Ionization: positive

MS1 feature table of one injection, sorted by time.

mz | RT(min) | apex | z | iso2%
556.351 | 4.18 | 5.2e3 | - | -
231.904 | 4.19 | 5.4e3 | - | -
574.392 | 4.19 | 4.5e3 | - | -
255.942 | 4.20 | 1.0e4 | - | -
724.424 | 4.20 | 4.1e4 | 1 | 11
710.408 | 4.21 | 7.8e3 | - | -
357.137 | 4.21 | 5.0e3 | - | -
471.183 | 4.21 | 3.3e4 | 1 | -
790.412 | 4.21 | 9.3e3 | - | -
768.427 | 4.21 | 7.9e3 | 1 | 54
844.439 | 4.22 | 2.5e4 | - | -
844.631 | 4.22 | 2.2e4 | - | -
844.237 | 4.22 | 2.1e4 | - | -
844.833 | 4.22 | 1.3e4 | - | -
844.036 | 4.22 | 8.5e3 | - | -
845.035 | 4.22 | 8.4e3 | - | -
852.225 | 4.22 | 7.2e3 | - | -
852.027 | 4.22 | 7.2e3 | - | -
851.828 | 4.22 | 5.7e3 | - | -
710.189 | 4.22 | 4.7e3 | - | -
592.327 | 4.22 | 4.6e3 | - | -
266.174 | 4.23 | 5.2e3 | - | -
948.983 | 4.24 | 7.1e3 | 3 | -
949.146 | 4.25 | 6.8e3 | 2 | -
948.817 | 4.25 | 6.4e3 | 3 | -
813.706 | 4.25 | 4.7e3 | - | -
700.428 | 4.26 | 1.3e4 | 1 | -
722.408 | 4.26 | 1.1e4 | - | -
247.244 | 4.27 | 2.0e4 | - | -
760.591 | 4.27 | 5.8e3 | - | -
439.161 | 4.27 | 5.6e3 | - | -
741.419 | 4.27 | 5.0e3 | - | -
479.144 | 4.28 | 3.2e4 | 1 | 97
702.709 | 4.28 | 1.3e4 | - | -
231.904 | 4.28 | 6.5e3 | - | -
851.788 | 4.28 | 4.8e3 | - | -
756.450 | 4.28 | 1.2e4 | 1 | -
728.432 | 4.28 | 6.9e3 | - | -
574.358 | 4.28 | 5.3e3 | - | -
292.069 | 4.28 | 4.6e3 | - | -
756.443 | 4.29 | 1.2e4 | 1 | -
290.073 | 4.29 | 9.2e3 | - | -
236.999 | 4.29 | 6.1e3 | - | -
202.216 | 4.29 | 1.1e4 | - | -
239.962 | 4.30 | 7.4e3 | - | -
714.448 | 4.31 | 9.3e3 | 1 | -
556.349 | 4.31 | 5.2e3 | - | -
261.110 | 4.32 | 3.6e4 | - | -
262.110 | 4.32 | 4.9e3 | - | -
574.397 | 4.32 | 6.8e3 | - | -
732.482 | 4.33 | 2.1e4 | 1 | -
237.002 | 4.33 | 5.0e3 | - | -
262.236 | 4.34 | 1.0e4 | - | -
199.181 | 4.35 | 1.9e4 | - | -
756.422 | 4.35 | 1.2e4 | - | -
684.431 | 4.36 | 1.0e4 | 1 | -
728.436 | 4.36 | 8.8e3 | - | -
800.411 | 4.36 | 5.7e3 | - | -
559.921 | 4.37 | 4.0e4 | - | -
738.715 | 4.37 | 2.7e4 | - | -
540.353 | 4.37 | 1.9e4 | 1 | -
560.069 | 4.37 | 1.8e4 | - | -
560.215 | 4.37 | 1.0e4 | - | -
400.709 | 4.37 | 6.6e3 | 2 | -
723.467 | 4.37 | 5.5e3 | - | -
377.704 | 4.37 | 4.9e3 | 2 | -
239.966 | 4.38 | 8.2e3 | - | -
236.999 | 4.38 | 5.8e3 | - | -
722.467 | 4.38 | 5.6e3 | - | -
255.945 | 4.39 | 1.2e4 | - | -
770.428 | 4.39 | 4.7e3 | - | -
752.452 | 4.40 | 1.5e4 | 1 | -
572.379 | 4.40 | 1.2e4 | 1 | -
754.467 | 4.41 | 3.4e4 | 1 | -
246.151 | 4.41 | 1.5e4 | - | -
734.471 | 4.41 | 1.4e4 | - | -
538.373 | 4.41 | 1.4e4 | 1 | -
996.699 | 4.41 | 4.6e3 | - | -
574.393 | 4.41 | 3.0e4 | 1 | -
556.385 | 4.41 | 2.1e4 | 1 | -
714.475 | 4.41 | 7.3e3 | 1 | -
400.357 | 4.43 | 9.0e3 | 1 | -
272.933 | 4.43 | 9.0e3 | - | -
742.731 | 4.44 | 4.2e4 | 1 | -
583.362 | 4.44 | 4.0e4 | - | -
764.435 | 4.44 | 2.5e4 | 1 | -
584.607 | 4.44 | 5.3e3 | - | -
820.430 | 4.44 | 4.5e3 | 1 | -
416.351 | 4.45 | 4.2e4 | 1 | -
730.435 | 4.46 | 1.1e4 | 1 | -
257.128 | 4.46 | 5.9e3 | 1 | -
740.417 | 4.47 | 6.4e3 | - | -
128.019 | 4.49 | 9.8e3 | - | -
686.447 | 4.49 | 7.7e3 | - | -
542.367 | 4.49 | 5.2e3 | - | -
279.094 | 4.51 | 4.0e4 | 1 | -
316.054 | 4.51 | 1.4e4 | - | -
318.877 | 4.51 | 1.2e4 | - | -
101.949 | 4.51 | 1.1e4 | - | -
231.908 | 4.51 | 8.3e3 | - | -
732.448 | 4.52 | 9.7e3 | 1 | -
710.405 | 4.52 | 5.4e3 | 1 | -
141.957 | 4.53 | 6.0e3 | - | -
771.432 | 4.53 | 4.5e3 | - | -
748.483 | 4.54 | 3.5e4 | 1 | 9
181.121 | 4.54 | 4.7e3 | - | -
590.390 | 4.54 | 4.6e3 | - | -
686.445 | 4.55 | 9.1e3 | 1 | -
557.218 | 4.56 | 1.1e4 | 1 | -
724.420 | 4.58 | 1.1e4 | 1 | -
702.436 | 4.58 | 7.6e3 | 1 | -
143.996 | 4.60 | 3.1e4 | - | -
126.989 | 4.60 | 5.0e3 | - | -
255.945 | 4.62 | 1.2e4 | - | -
740.418 | 4.63 | 1.3e4 | 1 | 13
367.135 | 4.63 | 6.8e3 | - | -
730.473 | 4.64 | 2.3e4 | 1 | -
572.380 | 4.64 | 1.5e4 | 1 | -
250.177 | 4.64 | 7.0e3 | - | -
716.455 | 4.65 | 1.5e4 | 1 | 14
738.432 | 4.65 | 4.7e3 | - | -
754.439 | 4.67 | 5.2e3 | 1 | -
301.074 | 4.67 | 4.6e3 | - | -
714.434 | 4.67 | 4.8e3 | 1 | -
754.430 | 4.67 | 4.7e3 | - | -
141.958 | 4.69 | 5.4e3 | - | -
271.188 | 4.70 | 1.0e4 | 1 | -
160.986 | 4.70 | 8.5e3 | - | -
247.176 | 4.71 | 5.5e3 | - | -
255.942 | 4.72 | 1.2e4 | - | -
223.063 | 4.72 | 5.6e3 | - | -
605.550 | 4.73 | 5.6e3 | 1 | -
292.150 | 4.73 | 2.2e4 | 1 | -
231.904 | 4.75 | 6.9e3 | - | -
867.613 | 4.75 | 4.6e3 | - | -
867.210 | 4.75 | 4.6e3 | - | -
165.046 | 4.76 | 7.5e3 | - | -
867.406 | 4.76 | 5.0e3 | - | -
167.548 | 4.77 | 4.6e3 | - | -
156.040 | 4.78 | 1.0e4 | - | -
231.907 | 4.78 | 6.5e3 | - | -
359.290 | 4.78 | 5.6e3 | - | -
147.035 | 4.78 | 4.6e3 | - | -
260.166 | 4.79 | 6.0e3 | - | -
236.999 | 4.79 | 5.9e3 | - | -
142.976 | 4.80 | 3.8e4 | - | -
272.933 | 4.80 | 8.8e3 | - | -
130.966 | 4.81 | 2.9e4 | - | -
698.446 | 4.82 | 7.4e3 | 1 | -
522.340 | 4.82 | 7.0e3 | 1 | -
540.351 | 4.82 | 6.9e3 | 1 | -
353.157 | 4.83 | 5.6e3 | - | -
272.936 | 4.84 | 9.0e3 | - | -
208.943 | 4.84 | 7.1e3 | - | -
123.040 | 4.86 | 1.4e4 | - | -
309.132 | 4.86 | 1.2e4 | - | -
365.277 | 4.86 | 5.5e3 | - | -
299.182 | 4.90 | 3.0e4 | 1 | -
158.960 | 4.94 | 1.2e4 | - | -
512.335 | 4.95 | 4.9e3 | - | -
231.907 | 4.96 | 7.0e3 | - | -
597.363 | 4.97 | 1.5e4 | 1 | -
236.999 | 4.97 | 6.1e3 | - | -
318.159 | 4.97 | 5.6e3 | 2 | -
344.216 | 4.97 | 6.5e3 | 1 | -
115.961 | 4.98 | 5.0e3 | - | -
409.161 | 4.98 | 7.5e3 | 1 | -
245.077 | 4.98 | 6.1e3 | - | -
432.233 | 4.98 | 4.5e3 | 1 | -
288.291 | 4.99 | 1.3e4 | 1 | -
218.151 | 5.00 | 5.9e3 | - | -
298.043 | 5.01 | 3.5e4 | - | -
88.952 | 5.01 | 2.0e4 | - | -
198.939 | 5.01 | 1.5e4 | 1 | 14
188.919 | 5.01 | 1.3e4 | - | -
231.908 | 5.01 | 1.1e4 | - | -
318.877 | 5.01 | 1.1e4 | - | -
280.097 | 5.01 | 9.0e3 | - | -
151.034 | 5.01 | 8.4e3 | - | -
273.955 | 5.01 | 6.9e3 | - | -
100.111 | 5.01 | 5.6e3 | - | -
167.012 | 5.02 | 1.9e4 | - | -
272.933 | 5.02 | 9.3e3 | - | -
700.460 | 5.02 | 6.4e3 | 1 | -
255.944 | 5.02 | 1.6e4 | - | -
272.257 | 5.02 | 1.3e4 | - | -
512.334 | 5.03 | 6.2e3 | - | -
200.236 | 5.06 | 4.3e4 | 1 | -
201.238 | 5.06 | 5.8e3 | - | -
231.907 | 5.07 | 7.5e3 | - | -
184.002 | 5.08 | 1.5e4 | - | -
272.936 | 5.08 | 8.6e3 | - | -
126.990 | 5.09 | 5.7e3 | - | -
139.017 | 5.10 | 6.6e3 | - | -
244.264 | 5.10 | 5.7e3 | - | -
215.158 | 5.11 | 4.0e4 | 1 | -
535.204 | 5.11 | 1.9e4 | 1 | 102
318.104 | 5.11 | 1.2e4 | 1 | 55
134.116 | 5.13 | 6.0e3 | - | -
254.246 | 5.14 | 1.5e4 | 1 | -
713.405 | 5.15 | 1.1e4 | 1 | 10
214.251 | 5.16 | 1.3e4 | - | -
185.114 | 5.16 | 7.7e3 | - | -
348.988 | 5.16 | 6.4e3 | - | -
350.984 | 5.17 | 6.8e3 | - | -
419.238 | 5.19 | 6.0e3 | 1 | -
256.299 | 5.19 | 8.2e3 | - | -
236.999 | 5.19 | 5.3e3 | - | -
112.977 | 5.21 | 1.2e4 | - | -
82.014 | 5.21 | 6.8e3 | - | -
288.291 | 5.21 | 4.7e3 | - | -
228.267 | 5.21 | 9.3e3 | - | -
230.246 | 5.22 | 3.3e4 | 1 | -
605.550 | 5.22 | 6.1e3 | - | -
110.008 | 5.25 | 1.7e4 | - | -
238.216 | 5.27 | 6.9e3 | - | -
839.662 | 5.28 | 1.1e4 | - | -
839.864 | 5.28 | 8.2e3 | - | -
847.249 | 5.28 | 7.9e3 | - | -
846.854 | 5.28 | 7.3e3 | 1 | -
847.448 | 5.28 | 5.2e3 | - | -
839.460 | 5.29 | 1.2e4 | - | -
839.264 | 5.29 | 1.0e4 | 1 | -
847.046 | 5.29 | 8.4e3 | - | -
840.067 | 5.29 | 4.6e3 | - | -
280.263 | 5.32 | 3.7e4 | 1 | -
174.127 | 5.32 | 2.4e4 | 1 | -
298.274 | 5.32 | 6.6e3 | - | -
231.907 | 5.33 | 7.2e3 | - | -
324.234 | 5.34 | 2.0e4 | 1 | -
239.966 | 5.36 | 9.9e3 | - | -
272.936 | 5.36 | 8.4e3 | - | -
272.933 | 5.37 | 9.0e3 | - | -
255.945 | 5.39 | 1.3e4 | - | -
282.903 | 5.40 | 4.5e3 | - | -
286.272 | 5.40 | 7.4e3 | - | -
627.533 | 5.40 | 5.2e3 | - | -
437.193 | 5.41 | 2.7e4 | 1 | 5
453.167 | 5.41 | 7.9e3 | 1 | -
415.208 | 5.41 | 7.8e3 | 1 | -
603.532 | 5.42 | 4.6e3 | 1 | -
429.368 | 5.43 | 2.5e4 | 1 | -
272.936 | 5.44 | 8.3e3 | - | -
268.261 | 5.44 | 7.1e3 | 1 | -
760.586 | 5.44 | 5.5e3 | - | -
346.197 | 5.44 | 2.1e4 | 1 | -
325.138 | 5.45 | 1.5e4 | 1 | -
159.076 | 5.45 | 1.5e4 | - | -
307.127 | 5.45 | 1.3e4 | 1 | -
459.632 | 5.45 | 1.0e4 | - | -
482.323 | 5.45 | 9.8e3 | 1 | -
538.206 | 5.45 | 4.9e3 | - | -
230.122 | 5.45 | 9.2e3 | 2 | -
521.217 | 5.45 | 7.6e3 | 1 | -
288.197 | 5.47 | 1.9e4 | 1 | -
288.200 | 5.47 | 1.9e4 | 1 | -
337.234 | 5.49 | 6.1e3 | 1 | -
293.208 | 5.49 | 7.1e3 | 1 | -
468.307 | 5.50 | 2.4e4 | 1 | -
104.106 | 5.50 | 5.2e3 | - | -
457.230 | 5.51 | 9.7e3 | 1 | -
298.044 | 5.51 | 3.8e4 | - | -
88.952 | 5.51 | 2.0e4 | - | -
316.055 | 5.51 | 1.4e4 | - | -
188.919 | 5.51 | 1.4e4 | - | -
318.878 | 5.51 | 1.3e4 | - | -
231.908 | 5.51 | 1.0e4 | - | -
273.956 | 5.51 | 8.2e3 | - | -
100.110 | 5.51 | 5.0e3 | - | -
192.939 | 5.51 | 4.9e3 | - | -
168.024 | 5.51 | 4.7e3 | - | -
539.208 | 5.52 | 1.6e4 | 1 | -
318.301 | 5.53 | 3.9e4 | 1 | 2
258.278 | 5.53 | 7.2e3 | 1 | -
158.026 | 5.54 | 2.8e4 | - | -
236.999 | 5.54 | 5.2e3 | - | -
218.151 | 5.54 | 4.8e3 | - | -
531.266 | 5.54 | 4.8e3 | 1 | -
272.200 | 5.55 | 1.6e4 | 1 | -
459.380 | 5.55 | 6.8e3 | 1 | -
256.168 | 5.55 | 5.1e3 | - | -
73.532 | 5.55 | 4.7e3 | - | -
288.197 | 5.58 | 3.0e4 | 1 | -
455.382 | 5.59 | 9.5e3 | 1 | -
426.261 | 5.60 | 1.7e4 | 1 | -
237.002 | 5.61 | 5.0e3 | - | -
175.133 | 5.61 | 8.0e3 | - | -
382.317 | 5.62 | 1.5e4 | 1 | -
490.290 | 5.62 | 2.7e4 | 1 | -
552.261 | 5.62 | 1.6e4 | 1 | -
468.531 | 5.62 | 1.4e4 | - | -
295.608 | 5.62 | 1.1e4 | 2 | -
282.277 | 5.62 | 7.0e3 | - | -
569.248 | 5.62 | 5.5e3 | - | -
149.060 | 5.62 | 5.1e3 | - | -
262.637 | 5.63 | 1.2e4 | - | -
263.201 | 5.64 | 1.1e4 | - | -
452.276 | 5.66 | 7.5e3 | 1 | -
311.256 | 5.66 | 5.3e3 | - | -
518.322 | 5.67 | 1.4e4 | 1 | 7
236.999 | 5.67 | 5.1e3 | - | -
278.638 | 5.67 | 5.1e3 | - | -
350.255 | 5.68 | 5.4e3 | 1 | -
255.945 | 5.68 | 1.2e4 | - | -
494.322 | 5.69 | 3.4e4 | 1 | 5
266.638 | 5.69 | 9.6e3 | - | -
228.270 | 5.69 | 4.1e4 | 1 | -
229.269 | 5.69 | 6.8e3 | - | -
872.481 | 5.69 | 6.5e3 | 1 | 22
854.466 | 5.70 | 8.5e3 | 1 | 19
872.472 | 5.70 | 7.1e3 | 1 | 21
266.284 | 5.72 | 1.0e4 | - | -
284.292 | 5.72 | 2.7e4 | 1 | -
322.271 | 5.72 | 2.0e4 | 1 | -
264.268 | 5.72 | 8.1e3 | - | -
252.266 | 5.73 | 9.8e3 | 1 | -
149.059 | 5.74 | 8.5e3 | - | -
290.142 | 5.74 | 7.5e3 | 1 | -
231.910 | 5.75 | 6.1e3 | - | -
603.531 | 5.75 | 4.6e3 | - | -
416.337 | 5.76 | 2.3e4 | 1 | -
358.168 | 5.76 | 6.1e3 | - | -
272.933 | 5.76 | 7.5e3 | - | -
605.546 | 5.77 | 6.9e3 | 1 | -
245.615 | 5.77 | 1.5e4 | 2 | -
447.181 | 5.77 | 1.4e4 | 1 | -
410.266 | 5.77 | 1.1e4 | 1 | -
434.263 | 5.77 | 8.2e3 | 1 | -
311.256 | 5.77 | 7.7e3 | 1 | -
474.255 | 5.78 | 1.0e4 | - | -
490.224 | 5.78 | 9.5e3 | 1 | -
255.942 | 5.79 | 1.1e4 | - | -
242.285 | 5.79 | 9.9e3 | - | -
242.282 | 5.79 | 9.7e3 | - | -
516.305 | 5.80 | 4.3e4 | 1 | -
494.549 | 5.80 | 2.4e4 | - | -
578.276 | 5.80 | 2.0e4 | 1 | -
308.615 | 5.80 | 1.2e4 | 2 | -
258.653 | 5.80 | 8.4e3 | - | -
275.644 | 5.80 | 7.7e3 | - | -
595.263 | 5.80 | 6.3e3 | - | -
300.626 | 5.80 | 5.0e3 | - | -
476.315 | 5.80 | 4.6e3 | - | -
237.002 | 5.82 | 4.7e3 | - | -
304.299 | 5.82 | 1.7e4 | 1 | -
258.278 | 5.82 | 1.1e4 | - | -
260.638 | 5.82 | 6.4e3 | - | -
236.999 | 5.82 | 5.2e3 | - | -
255.193 | 5.83 | 2.8e4 | - | -
482.322 | 5.83 | 2.5e4 | 1 | -
322.294 | 5.84 | 6.3e3 | 1 | -
277.236 | 5.85 | 8.4e3 | 1 | -
440.275 | 5.85 | 6.2e3 | 1 | -
256.299 | 5.85 | 5.7e3 | - | -
343.245 | 5.86 | 3.6e4 | 1 | 3
321.263 | 5.86 | 1.9e4 | - | -
255.945 | 5.86 | 1.2e4 | - | -
527.131 | 5.86 | 1.1e4 | 1 | 11
511.158 | 5.86 | 1.8e4 | 1 | 5
284.295 | 5.87 | 1.9e4 | 1 | -
473.196 | 5.88 | 6.0e3 | - | -
231.907 | 5.88 | 5.9e3 | - | -
258.623 | 5.88 | 5.2e3 | - | -
478.294 | 5.88 | 3.9e4 | 1 | -
337.273 | 5.88 | 1.6e4 | 1 | -
415.351 | 5.88 | 1.4e4 | 1 | -
61.008 | 5.90 | 7.8e3 | - | -
502.293 | 5.90 | 1.5e4 | 1 | -
568.337 | 5.90 | 6.8e3 | 1 | -
361.272 | 5.90 | 5.7e3 | 1 | -
279.647 | 5.91 | 3.6e4 | 2 | -
542.320 | 5.91 | 1.4e4 | 1 | -
280.146 | 5.91 | 9.0e3 | - | -
321.625 | 5.91 | 4.9e3 | 2 | -
604.288 | 5.92 | 6.1e3 | - | -
544.339 | 5.92 | 2.7e4 | 1 | 6
291.646 | 5.92 | 9.1e3 | 2 | -
291.196 | 5.92 | 7.8e3 | - | -
545.340 | 5.92 | 6.9e3 | 1 | -
379.195 | 5.92 | 5.4e3 | 2 | -
126.994 | 5.92 | 5.1e3 | - | -
442.352 | 5.93 | 6.9e3 | 1 | -
255.942 | 5.93 | 1.2e4 | - | -
440.275 | 5.94 | 2.2e4 | 1 | -
126.990 | 5.95 | 4.6e3 | - | -
160.986 | 5.95 | 6.2e3 | - | -
260.638 | 5.96 | 4.3e4 | 2 | -
566.274 | 5.96 | 9.7e3 | 1 | -
269.643 | 5.96 | 7.5e3 | - | -
482.551 | 5.96 | 5.9e3 | - | -
302.615 | 5.96 | 5.8e3 | - | -
504.304 | 5.96 | 1.9e4 | 1 | -
236.999 | 5.96 | 4.7e3 | - | -
526.291 | 5.97 | 2.5e4 | 1 | 7
398.326 | 5.98 | 1.1e4 | - | -
302.215 | 5.98 | 5.7e3 | 1 | -
303.648 | 5.99 | 2.2e4 | 2 | -
500.273 | 5.99 | 4.1e4 | 1 | -
516.238 | 5.99 | 3.4e4 | 1 | -
478.514 | 5.99 | 2.8e4 | - | -
